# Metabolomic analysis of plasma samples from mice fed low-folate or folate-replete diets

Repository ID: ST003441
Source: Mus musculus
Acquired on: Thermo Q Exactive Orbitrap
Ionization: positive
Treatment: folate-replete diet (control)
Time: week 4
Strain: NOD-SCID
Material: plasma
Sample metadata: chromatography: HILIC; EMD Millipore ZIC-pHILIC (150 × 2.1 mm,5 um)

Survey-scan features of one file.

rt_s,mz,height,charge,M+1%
299,154.044,2.6e5,-,-
299,178.118,2.5e5,-,-
299,217.140,2.4e5,-,-
299,90.177,1.4e5,-,-
299,92.601,1.3e5,-,-
299,276.180,1.2e5,-,-
299,120.056,1.1e5,-,-
299,371.315,1.0e5,-,-
299,212.078,8.7e4,-,-
301,166.079,6.8e5,-,-
301,120.047,3.7e5,-,-
301,144.081,3.1e5,-,-
301,176.121,2.8e5,-,-
301,107.049,2.7e5,-,-
301,231.124,2.6e5,-,-
301,129.066,2.4e5,-,-
301,175.116,2.0e5,-,-
301,148.076,1.4e5,-,-
301,173.137,1.4e5,-,-
301,380.173,1.2e5,-,-
302,194.085,5.2e5,-,-
302,190.086,4.8e5,-,-
302,176.107,2.8e5,-,-
302,152.108,2.0e5,-,-
302,121.065,1.1e5,-,-
302,127.088,1.1e5,-,-
302,200.128,1.0e5,-,-
302,280.121,9.7e4,-,-
302,89.842,9.4e4,-,-
303,140.079,5.9e5,-,-
303,113.035,3.5e5,-,-
303,199.116,3.4e5,-,-
303,93.070,3.3e5,-,-
303,85.076,3.1e5,-,-
303,121.078,3.1e5,-,-
303,548.297,3.0e5,1,47
303,91.054,2.8e5,-,-
303,150.027,2.5e5,-,-
303,128.108,2.3e5,-,-
303,87.063,1.8e5,-,-
303,211.169,1.3e5,-,-
303,366.210,1.2e5,-,-
303,79.054,1.1e5,-,-
303,198.113,1.1e5,-,-
303,92.713,9.5e4,-,-
303,157.086,8.0e4,-,-
304,886.116,7.9e5,1,42
304,158.090,7.8e5,-,-
304,84.508,4.2e5,-,-
304,86.060,4.1e5,-,-
304,121.966,3.1e5,-,-
304,169.084,3.0e5,-,-
304,887.452,2.5e5,-,-
304,87.175,2.5e5,-,-
304,77.038,2.4e5,-,-
304,90.055,1.6e5,-,-
304,269.034,1.5e5,-,-
304,794.603,1.5e5,-,-
304,301.139,1.5e5,-,-
304,830.746,1.4e5,-,-
304,98.077,1.1e5,-,-
304,110.078,1.1e5,-,-
304,168.066,1.0e5,-,-
304,212.128,9.3e4,-,-
305,120.076,5.6e5,-,-
305,167.084,3.8e5,-,-
305,120.087,2.9e5,-,-
305,114.073,2.7e5,-,-
305,127.098,1.8e5,-,-
305,220.077,1.7e5,-,-
305,758.496,1.6e5,-,-
305,244.063,1.6e5,-,-
305,174.107,1.5e5,-,-
305,546.354,1.2e5,-,-
305,152.082,1.1e5,-,-
305,568.339,1.0e5,-,-
306,886.785,4.9e5,-,-
306,933.457,3.8e5,2,82
306,297.159,1.4e5,-,-
306,176.051,1.4e5,-,-
306,404.218,1.4e5,-,-
306,934.961,1.2e5,-,-
306,768.552,1.2e5,-,-
306,215.103,1.0e5,-,-
306,175.106,9.2e4,-,-
306,127.050,8.3e4,-,-
308,210.050,3.1e5,-,-
308,193.134,3.0e5,-,-
308,129.099,2.9e5,-,-
308,621.814,2.4e5,-,-
308,804.403,2.4e5,-,-
308,92.083,2.1e5,-,-
308,558.323,1.4e5,-,-
308,92.732,9.6e4,-,-
308,731.605,8.7e4,-,-
308,90.290,8.6e4,-,-
309,886.451,7.4e5,-,-
309,212.109,2.1e5,-,-
309,165.076,7.4e4,-,-
310,621.564,3.1e5,-,-
